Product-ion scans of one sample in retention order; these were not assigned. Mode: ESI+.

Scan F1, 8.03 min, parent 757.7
(238.6,6)
(266.7,13)
(280.8,10)
(282.3,8)
(297.9,54)
(298.6,89)
(312.7,12)
(342.3,4)
(344.4,5)
(358.4,25)
(414.6,20)
(428.7,61)
(502.7,100)
(757.9,7)

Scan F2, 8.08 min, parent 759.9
(281.9,16)
(298.4,100)
(299.5,49)
(300.5,37)
(359.7,13)
(428.7,47)
(429.7,58)
(430.6,28)
(502.7,68)
(503.7,55)
(504.7,54)
(741.6,24)
(758.2,44)
(760.1,17)

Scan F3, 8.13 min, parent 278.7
(136.0,10)
(138.5,4)
(148.9,17)
(150.7,3)
(165.8,8)
(166.7,56)
(204.4,100)
(208.6,4)
(242.6,7)
(250.1,7)
(253.8,4)
(260.7,14)
(261.6,4)
(278.8,42)

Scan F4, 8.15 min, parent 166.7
(96.8,7)
(104.7,6)
(120.0,21)
(120.8,7)
(123.0,8)
(124.8,2)
(138.8,13)
(147.8,2)
(148.8,100)
(149.8,6)
(152.7,7)
(164.9,10)
(166.8,92)

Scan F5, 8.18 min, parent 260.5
(134.1,13)
(140.3,5)
(170.1,8)
(182.9,26)
(184.4,7)
(196.8,8)
(205.2,5)
(214.6,11)
(224.6,8)
(227.8,15)
(242.6,82)
(243.5,6)
(246.2,18)
(260.8,100)

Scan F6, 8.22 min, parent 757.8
(266.9,9)
(280.9,18)
(282.5,8)
(298.4,100)
(312.0,6)
(344.0,5)
(354.8,4)
(358.4,16)
(372.6,4)
(414.5,4)
(428.6,18)
(502.7,64)
(741.0,4)
(757.5,4)

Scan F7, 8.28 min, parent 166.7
(84.9,4)
(104.7,5)
(120.1,21)
(121.0,5)
(122.0,4)
(134.5,9)
(136.6,3)
(148.6,47)
(149.7,3)
(150.8,4)
(152.5,9)
(162.7,5)
(165.0,20)
(166.7,100)

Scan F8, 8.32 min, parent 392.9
(112.6,11)
(148.9,69)
(149.9,44)
(150.8,5)
(166.6,33)
(167.5,10)
(260.5,38)
(261.4,62)
(262.4,4)
(278.0,8)
(278.7,54)
(279.7,100)
(280.8,11)
(391.1,3)

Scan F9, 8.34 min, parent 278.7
(111.9,3)
(140.8,10)
(148.7,43)
(166.5,41)
(200.6,6)
(202.6,3)
(204.4,100)
(220.8,8)
(232.7,4)
(246.1,3)
(248.7,3)
(259.7,11)
(260.4,3)
(261.2,3)

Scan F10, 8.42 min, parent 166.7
(69.7,6)
(106.9,5)
(110.8,6)
(119.9,8)
(120.9,33)
(124.7,8)
(138.7,24)
(148.1,3)
(148.8,100)
(152.5,10)
(166.8,79)

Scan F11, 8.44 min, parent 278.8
(124.7,6)
(148.8,28)
(166.0,3)
(166.7,36)
(168.8,3)
(180.6,3)
(186.6,6)
(203.3,16)
(204.6,100)
(246.7,4)
(251.1,6)
(260.8,17)
(278.8,15)

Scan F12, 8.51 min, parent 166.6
(103.8,4)
(104.8,11)
(108.6,14)
(119.8,49)
(120.8,11)
(134.5,8)
(148.0,9)
(148.8,100)
(149.7,13)
(152.2,4)
(166.8,100)

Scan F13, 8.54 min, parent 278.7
(120.6,20)
(148.9,88)
(166.7,100)
(200.8,7)
(203.7,15)
(204.6,96)
(222.7,3)
(233.8,15)
(242.4,17)
(243.5,3)
(260.6,34)
(270.0,12)
(279.0,14)

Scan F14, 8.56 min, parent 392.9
(112.3,5)
(148.9,91)
(149.9,47)
(151.0,3)
(166.5,20)
(167.7,25)
(168.7,7)
(258.3,4)
(259.2,4)
(260.3,57)
(261.4,68)
(278.6,46)
(279.7,100)
(280.7,13)

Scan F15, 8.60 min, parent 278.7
(115.7,3)
(138.1,4)
(148.7,44)
(165.7,7)
(166.7,32)
(203.6,6)
(204.5,100)
(222.4,7)
(229.9,3)
(233.1,3)
(242.5,6)
(243.6,11)
(260.6,9)
(278.9,10)

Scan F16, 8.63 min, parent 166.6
(73.4,4)
(92.4,7)
(96.5,4)
(108.9,4)
(120.0,26)
(120.7,19)
(134.5,17)
(138.8,11)
(148.8,100)
(164.3,6)
(166.8,100)

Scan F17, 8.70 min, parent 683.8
(266.8,2)
(298.5,2)
(354.7,15)
(358.3,27)
(372.4,3)
(428.7,100)
(683.8,8)

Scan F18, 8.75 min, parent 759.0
(280.8,17)
(281.9,9)
(297.8,21)
(298.5,96)
(299.5,50)
(312.4,12)
(313.5,9)
(358.5,29)
(428.7,76)
(429.8,29)
(502.7,100)
(503.8,72)
(740.5,35)
(758.9,21)

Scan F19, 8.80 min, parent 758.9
(280.9,15)
(282.2,13)
(297.9,23)
(298.6,71)
(299.5,22)
(312.5,11)
(354.7,11)
(358.4,24)
(414.8,10)
(428.8,71)
(429.8,15)
(502.7,100)
(503.7,33)
(740.6,12)

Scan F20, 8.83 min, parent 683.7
(284.5,3)
(298.3,3)
(340.9,2)
(354.7,10)
(358.4,38)
(428.7,100)
(460.3,2)
(683.7,6)

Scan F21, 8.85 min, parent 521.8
(239.2,4)
(333.4,7)
(350.6,13)
(351.3,6)
(356.4,6)
(381.4,4)
(382.8,4)
(390.7,4)
(395.4,43)
(409.7,100)
(434.9,3)
(465.9,4)
(503.8,4)
(522.0,8)

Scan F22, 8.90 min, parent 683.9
(266.8,2)
(284.6,5)
(298.2,3)
(341.9,2)
(354.8,16)
(358.4,28)
(372.6,3)
(428.7,100)
(444.6,3)
(635.8,2)
(683.6,20)

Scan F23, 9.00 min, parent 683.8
(268.7,3)
(284.6,11)
(296.6,2)
(298.6,5)
(324.8,4)
(354.8,5)
(358.3,25)
(385.4,4)
(428.8,100)
(457.7,4)
(650.8,2)
(653.0,2)
(682.0,2)
(683.8,17)

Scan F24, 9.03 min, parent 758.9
(280.9,11)
(298.4,100)
(299.6,23)
(312.4,7)
(358.5,19)
(359.5,6)
(414.6,5)
(428.8,39)
(429.8,16)
(502.8,81)
(503.7,40)
(740.4,8)
(741.5,6)
(758.8,7)

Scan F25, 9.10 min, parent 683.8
(224.6,2)
(281.1,4)
(298.6,4)
(344.1,3)
(354.7,19)
(358.3,35)
(370.3,2)
(372.3,6)
(428.6,100)
(444.8,4)
(488.7,3)
(660.0,3)
(666.4,3)
(683.9,12)

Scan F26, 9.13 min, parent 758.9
(266.7,5)
(280.9,9)
(282.2,8)
(298.5,100)
(299.4,13)
(358.3,14)
(428.7,38)
(429.7,14)
(502.7,73)
(503.7,32)
(740.7,5)
(741.4,7)
(757.1,5)
(758.8,8)

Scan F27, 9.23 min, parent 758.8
(266.8,5)
(280.8,12)
(297.8,8)
(298.5,87)
(299.4,13)
(312.4,10)
(354.7,8)
(358.4,17)
(428.7,56)
(429.6,9)
(502.7,100)
(503.7,14)
(740.6,14)
(758.6,4)

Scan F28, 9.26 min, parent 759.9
(280.8,16)
(297.8,11)
(298.5,100)
(299.6,48)
(300.4,16)
(359.5,15)
(360.5,14)
(428.7,29)
(429.8,35)
(430.8,13)
(502.7,48)
(503.7,64)
(504.7,55)
(741.5,16)

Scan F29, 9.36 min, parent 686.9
(356.0,8)
(356.8,15)
(358.3,9)
(359.4,21)
(360.5,20)
(428.2,13)
(428.9,33)
(429.8,68)
(430.8,100)
(431.9,31)
(446.6,8)
(460.0,9)
(668.8,9)
(669.7,10)

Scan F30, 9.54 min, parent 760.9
(298.5,61)
(299.5,42)
(300.5,47)
(301.5,21)
(358.5,25)
(428.9,21)
(429.8,31)
(430.7,31)
(431.8,18)
(502.8,32)
(503.8,45)
(504.8,100)
(505.7,23)
(742.5,29)

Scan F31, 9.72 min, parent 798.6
(297.8,100)
(576.8,20)
(643.4,37)
(652.7,12)
(739.5,48)
(766.6,11)
(783.8,23)
(790.2,13)

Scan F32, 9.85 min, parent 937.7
(460.9,17)
(546.4,63)
(603.1,25)
(804.7,7)
(841.5,28)
(848.7,32)
(863.1,7)
(874.9,5)
(922.8,7)
(936.0,100)
(938.0,8)

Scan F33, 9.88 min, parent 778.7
(429.6,12)
(577.4,33)
(607.8,19)
(665.9,15)
(700.0,6)
(707.9,14)
(717.7,17)
(719.8,19)
(726.2,5)
(778.5,100)

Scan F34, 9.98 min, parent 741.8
(434.9,49)
(474.5,18)
(480.3,89)
(507.7,65)
(518.4,32)
(527.4,47)
(550.8,95)
(583.6,11)
(684.9,23)
(696.5,42)
(706.8,42)
(709.5,100)
(710.9,70)
(723.0,55)

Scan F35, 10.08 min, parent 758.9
(266.6,8)
(280.8,14)
(281.8,5)
(297.7,7)
(298.5,100)
(299.5,14)
(354.7,5)
(358.3,22)
(414.7,5)
(428.7,48)
(429.7,22)
(502.7,89)
(503.7,30)
(740.7,14)

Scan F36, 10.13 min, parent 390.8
(112.5,5)
(148.9,100)
(166.6,51)
(259.6,2)
(260.4,26)
(278.6,72)

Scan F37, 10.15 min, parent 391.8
(112.6,7)
(148.9,84)
(166.7,25)
(258.8,6)
(260.3,67)
(278.6,100)
(358.8,2)

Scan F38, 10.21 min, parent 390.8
(112.6,6)
(148.9,100)
(166.6,48)
(259.4,3)
(260.4,21)
(278.6,82)

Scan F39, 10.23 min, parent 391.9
(112.5,9)
(148.9,72)
(166.6,26)
(259.0,3)
(259.6,7)
(260.4,56)
(278.6,100)
(279.5,2)

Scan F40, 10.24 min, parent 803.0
(412.2,29)
(412.9,20)
(575.1,48)
(618.6,24)
(646.2,23)
(686.4,52)
(731.4,40)
(755.7,54)
(756.4,50)
(766.7,31)
(784.7,30)
(787.9,100)
(794.7,21)
(802.7,76)

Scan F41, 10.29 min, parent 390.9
(112.5,3)
(148.9,100)
(166.7,45)
(180.6,2)
(259.7,6)
(260.5,27)
(278.6,81)

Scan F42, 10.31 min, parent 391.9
(112.6,7)
(148.9,69)
(166.6,24)
(259.1,8)
(260.4,70)
(278.6,100)

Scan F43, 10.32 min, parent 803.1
(382.7,7)
(413.0,100)
(570.5,12)
(610.9,17)
(638.9,16)
(655.7,11)
(697.6,7)
(756.6,14)
(771.2,5)
(773.4,16)
(781.8,10)
(784.7,24)
(788.1,14)
(803.1,26)

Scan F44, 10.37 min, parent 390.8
(112.0,2)
(112.7,4)
(148.9,100)
(166.6,50)
(260.3,20)
(277.8,3)
(278.7,76)

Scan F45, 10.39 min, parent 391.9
(112.6,6)
(148.8,76)
(149.8,3)
(166.0,3)
(166.7,30)
(258.6,5)
(259.6,10)
(260.4,53)
(277.8,5)
(278.6,100)
(358.8,3)

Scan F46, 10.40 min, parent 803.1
(413.0,100)
(506.4,8)
(511.6,14)
(602.4,18)
(634.7,36)
(673.3,11)
(682.4,14)
(687.8,32)
(693.0,49)
(714.2,38)
(744.8,8)
(756.5,9)
(767.0,13)
(803.2,6)

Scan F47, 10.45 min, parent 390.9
(112.5,4)
(148.9,100)
(166.6,43)
(260.4,27)
(278.0,3)
(278.6,73)

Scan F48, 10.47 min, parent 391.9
(112.6,7)
(148.9,75)
(149.8,2)
(166.6,31)
(259.1,8)
(260.3,57)
(278.6,100)

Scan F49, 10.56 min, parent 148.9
(85.7,3)
(100.6,3)
(104.8,3)
(106.7,4)
(116.4,11)
(119.7,1)
(121.1,2)
(121.8,3)
(125.7,2)
(129.9,3)
(130.8,2)
(133.5,2)
(134.4,8)
(148.8,100)

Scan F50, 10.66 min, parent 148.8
(58.6,2)
(72.5,2)
(84.7,1)
(85.7,2)
(86.7,2)
(107.0,4)
(116.5,14)
(120.7,4)
(121.6,5)
(130.5,8)
(131.6,1)
(134.4,7)
(148.8,100)

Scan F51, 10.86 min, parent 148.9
(72.6,2)
(78.7,3)
(104.2,4)
(106.7,3)
(116.4,15)
(120.9,5)
(121.9,1)
(122.8,4)
(129.6,3)
(130.6,6)
(131.6,3)
(134.4,7)
(147.1,2)
(148.8,100)

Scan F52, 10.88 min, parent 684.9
(354.7,13)
(355.8,5)
(358.5,21)
(359.4,11)
(428.8,100)
(429.8,67)
(444.7,5)
(445.8,2)
(666.3,4)
(684.8,18)

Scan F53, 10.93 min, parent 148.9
(71.7,1)
(72.8,2)
(76.1,1)
(104.9,2)
(116.4,7)
(121.1,5)
(128.4,4)
(130.1,6)
(131.0,3)
(133.1,3)
(134.6,2)
(147.0,2)
(148.8,100)

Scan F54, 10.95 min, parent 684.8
(284.3,3)
(354.7,8)
(355.7,7)
(358.5,15)
(359.4,7)
(372.5,3)
(427.9,2)
(428.8,100)
(429.8,25)
(444.7,3)
(666.5,3)
(682.7,3)
(684.7,5)

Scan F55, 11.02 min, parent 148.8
(62.5,2)
(72.5,2)
(85.6,3)
(89.4,1)
(100.6,1)
(106.6,2)
(116.4,13)
(128.9,1)
(130.6,14)
(134.3,2)
(145.6,1)
(147.0,3)
(148.8,100)

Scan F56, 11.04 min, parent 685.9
(354.7,12)
(355.7,7)
(356.7,10)
(358.5,20)
(359.4,11)
(360.4,22)
(428.8,94)
(429.9,94)
(430.7,100)
(444.7,5)
(445.8,7)
(462.0,5)
(667.5,5)
(685.9,17)

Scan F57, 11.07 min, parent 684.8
(238.6,3)
(354.7,9)
(358.3,12)
(359.3,7)
(370.7,3)
(428.8,100)
(429.8,42)
(444.8,2)
(513.5,3)
(666.5,5)
(683.1,2)
(684.7,3)

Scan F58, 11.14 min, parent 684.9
(354.7,12)
(358.4,17)
(359.5,4)
(428.7,100)
(429.8,33)
(444.7,5)
(458.7,2)
(682.9,4)
(684.6,7)

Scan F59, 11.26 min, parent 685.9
(354.9,21)
(355.8,10)
(356.8,7)
(358.6,24)
(359.6,13)
(360.5,17)
(390.8,3)
(428.8,88)
(429.8,100)
(430.8,77)
(446.9,5)
(447.7,3)
(461.4,4)
(685.8,17)

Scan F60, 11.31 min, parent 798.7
(408.8,71)
(584.3,100)
(618.0,30)
(646.7,29)
(670.2,28)
(710.1,80)
(718.2,95)
(725.1,88)
(725.7,47)
(734.0,85)
(767.6,41)
(779.5,65)
(780.8,44)
(797.0,65)

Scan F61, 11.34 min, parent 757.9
(266.7,6)
(280.8,3)
(282.2,7)
(296.9,5)
(297.8,14)
(298.5,100)
(354.7,4)
(358.3,18)
(414.7,5)
(428.7,34)
(502.7,78)
(729.8,3)
(740.6,5)
(757.9,5)

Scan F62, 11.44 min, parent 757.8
(280.9,22)
(297.8,16)
(298.5,100)
(312.5,11)
(344.3,7)
(354.8,13)
(358.5,30)
(414.7,8)
(428.7,61)
(446.6,9)
(502.7,56)
(603.6,5)
(641.9,5)
(693.9,8)

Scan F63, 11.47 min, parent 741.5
(484.0,42)
(485.8,67)
(558.9,73)
(584.1,27)
(625.7,41)
(627.8,13)
(643.2,43)
(657.0,33)
(666.7,100)
(696.7,50)
(723.8,86)
(724.5,43)
(726.2,65)

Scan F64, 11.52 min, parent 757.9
(238.4,3)
(266.8,14)
(280.9,12)
(282.6,9)
(297.7,22)
(298.5,100)
(312.6,4)
(344.4,3)
(354.8,15)
(358.2,41)
(414.7,5)
(428.6,45)
(502.7,79)
(757.7,10)

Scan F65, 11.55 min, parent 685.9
(285.7,11)
(354.9,19)
(355.8,5)
(356.8,11)
(358.4,17)
(359.4,12)
(360.4,14)
(386.3,6)
(428.8,73)
(429.8,100)
(430.8,89)
(462.3,8)
(667.3,8)
(685.9,14)

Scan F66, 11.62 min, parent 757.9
(266.6,6)
(280.9,13)
(282.6,5)
(284.6,4)
(298.4,100)
(314.0,4)
(344.4,4)
(354.8,8)
(357.8,5)
(358.5,17)
(428.8,43)
(502.0,7)
(502.7,52)
(758.0,7)

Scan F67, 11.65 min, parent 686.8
(354.7,15)
(355.7,6)
(356.9,6)
(358.5,11)
(359.6,17)
(360.6,8)
(361.4,8)
(428.8,50)
(429.8,67)
(430.7,100)
(431.7,38)
(668.3,8)
(669.3,6)
(686.9,11)

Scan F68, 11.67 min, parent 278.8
(148.9,25)
(166.6,55)
(202.6,4)
(203.7,10)
(204.6,100)
(205.9,4)
(220.8,3)
(224.8,3)
(245.5,4)
(246.6,4)
(259.8,5)
(260.6,16)
(276.4,5)
(278.9,27)

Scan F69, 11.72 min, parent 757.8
(268.7,6)
(280.8,15)
(282.5,29)
(297.9,42)
(298.5,94)
(312.1,13)
(354.9,9)
(358.4,26)
(414.8,15)
(428.7,65)
(502.6,100)
(503.3,6)
(686.6,7)
(742.7,8)

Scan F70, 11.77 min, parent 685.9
(354.7,10)
(355.8,8)
(356.9,9)
(357.9,12)
(358.6,17)
(359.7,16)
(360.6,12)
(428.8,87)
(429.8,100)
(430.8,67)
(460.6,6)
(667.7,5)
(683.9,5)
(685.8,18)

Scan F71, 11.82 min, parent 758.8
(266.7,5)
(281.0,15)
(282.3,6)
(298.5,79)
(299.5,11)
(354.8,8)
(357.4,6)
(358.4,11)
(428.8,37)
(429.8,8)
(502.7,100)
(503.8,14)
(740.5,15)
(757.2,5)

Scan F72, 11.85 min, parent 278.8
(104.7,4)
(148.9,25)
(166.7,24)
(167.7,5)
(196.9,9)
(200.7,19)
(203.6,10)
(204.5,100)
(242.5,7)
(249.3,15)
(250.7,9)
(260.7,24)
(261.5,5)
(278.8,39)

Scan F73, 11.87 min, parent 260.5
(106.7,6)
(182.7,8)
(184.3,7)
(186.3,6)
(196.5,16)
(204.8,11)
(224.7,26)
(227.6,6)
(241.1,17)
(242.0,32)
(242.7,92)
(243.6,5)
(245.4,9)
(260.8,100)

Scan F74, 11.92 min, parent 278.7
(148.9,38)
(166.6,62)
(179.8,10)
(198.4,20)
(204.5,100)
(222.6,9)
(233.0,9)
(242.1,12)
(242.8,9)
(260.8,28)
(261.9,23)
(263.6,15)
(264.6,16)
(278.8,85)

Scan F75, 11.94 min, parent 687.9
(286.6,17)
(358.0,15)
(360.7,32)
(361.6,19)
(372.6,14)
(428.7,28)
(429.8,68)
(430.7,100)
(431.8,80)
(432.7,89)
(447.8,18)
(669.4,17)
(676.7,19)
(687.8,28)

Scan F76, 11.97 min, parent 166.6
(104.5,4)
(112.9,1)
(119.8,17)
(120.8,4)
(122.8,5)
(134.5,4)
(137.7,6)
(138.9,1)
(148.1,8)
(148.8,36)
(149.5,5)
(152.5,7)
(164.8,14)
(166.8,100)

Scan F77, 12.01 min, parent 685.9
(284.7,4)
(354.8,15)
(355.8,9)
(356.8,5)
(358.4,32)
(359.5,8)
(360.3,23)
(373.4,5)
(428.8,79)
(429.8,100)
(430.8,92)
(445.9,4)
(667.5,5)
(685.9,16)

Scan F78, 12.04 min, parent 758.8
(266.8,4)
(280.8,10)
(282.3,7)
(297.1,7)
(298.4,76)
(299.5,19)
(358.5,12)
(359.5,5)
(414.8,5)
(428.7,37)
(429.7,7)
(502.7,100)
(503.8,13)
(740.4,13)

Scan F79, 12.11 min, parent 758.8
(266.7,3)
(280.9,14)
(282.5,4)
(297.7,6)
(298.5,69)
(299.6,10)
(312.6,3)
(354.9,7)
(358.4,12)
(428.8,29)
(429.8,4)
(502.7,100)
(503.8,12)
(740.6,20)

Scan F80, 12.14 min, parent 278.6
(112.3,8)
(140.6,8)
(148.7,18)
(152.3,7)
(166.6,48)
(193.8,21)
(203.8,14)
(204.5,100)
(217.2,6)
(222.7,7)
(237.0,19)
(243.3,8)
(260.6,60)
(278.8,92)

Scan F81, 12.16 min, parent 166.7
(104.7,11)
(106.7,4)
(110.8,2)
(119.9,4)
(124.7,7)
(134.8,6)
(138.9,7)
(148.0,13)
(148.8,39)
(149.6,5)
(150.7,3)
(152.3,9)
(165.0,3)
(166.9,100)

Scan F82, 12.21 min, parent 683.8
(238.5,3)
(284.5,2)
(298.4,4)
(354.8,12)
(357.8,5)
(358.5,34)
(372.3,2)
(428.7,100)
(444.6,4)
(446.3,2)
(683.8,11)

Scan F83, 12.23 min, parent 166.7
(92.8,2)
(104.8,4)
(120.8,2)
(124.7,1)
(134.5,9)
(138.5,11)
(148.6,32)
(149.9,1)
(152.5,10)
(165.1,3)
(166.8,100)

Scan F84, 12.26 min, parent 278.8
(148.8,37)
(150.8,8)
(166.6,74)
(201.5,7)
(204.5,100)
(220.8,10)
(231.7,5)
(242.5,11)
(244.9,6)
(253.5,5)
(260.8,9)
(263.4,8)
(264.0,11)
(278.8,25)

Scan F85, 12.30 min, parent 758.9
(266.7,5)
(280.9,12)
(282.2,5)
(297.8,11)
(298.5,77)
(299.5,14)
(354.9,6)
(358.6,21)
(359.4,8)
(428.7,40)
(429.8,17)
(502.7,100)
(503.7,30)
(740.6,17)

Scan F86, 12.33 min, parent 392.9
(112.4,8)
(148.8,89)
(149.9,46)
(150.7,12)
(166.6,31)
(167.6,18)
(168.5,5)
(258.1,5)
(259.7,10)
(260.6,53)
(261.5,50)
(278.8,67)
(279.7,100)
(280.6,12)

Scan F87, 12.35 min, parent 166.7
(104.7,5)
(106.9,3)
(110.8,6)
(119.8,12)
(120.8,10)
(124.1,8)
(130.8,5)
(138.8,4)
(147.7,5)
(148.7,61)
(151.4,3)
(152.8,5)
(165.1,3)
(166.8,100)

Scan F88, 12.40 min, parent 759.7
(281.0,15)
(298.5,100)
(299.4,51)
(300.5,13)
(356.0,11)
(358.3,13)
(359.4,15)
(428.7,21)
(429.8,37)
(502.7,59)
(503.7,93)
(504.6,15)
(741.4,16)
(758.1,11)

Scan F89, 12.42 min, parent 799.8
(409.0,20)
(445.2,44)
(497.6,16)
(556.4,65)
(601.8,100)
(668.7,59)
(710.9,9)
(712.0,59)
(723.9,84)
(731.7,22)
(752.7,21)

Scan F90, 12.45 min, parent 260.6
(115.7,6)
(134.6,5)
(136.0,4)
(154.7,5)
(155.7,6)
(182.5,6)
(201.4,6)
(224.7,16)
(232.8,5)
(240.9,10)
(242.0,33)
(242.7,100)
(245.4,9)
(260.8,100)

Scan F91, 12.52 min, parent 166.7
(105.9,2)
(119.7,31)
(120.9,6)
(123.0,4)
(138.8,4)
(148.8,58)
(149.7,10)
(152.6,7)
(166.7,100)

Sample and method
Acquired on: LCQ Advantage
Preparation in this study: Culture extracts fractionated into seven fractions (A-G), each run in triplicate; LC-MS/MS on an LCQ Advantage ion trap.
Study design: Pseudomonas aeruginosa PA14 was grown with or without the bile acid taurolithocholic acid (TLCA) to see how it alters specialized metabolism. Extracts were separated into fractions A-G and analysed by tandem MS, with media-only and media plus TLCA controls.
Treatment: untreated
Run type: medium control
Project: Biofilm inhibitor taurolithocholic acid alters colony morphology, specialized metabolism, and virulence of Pseudomonas aeruginosa
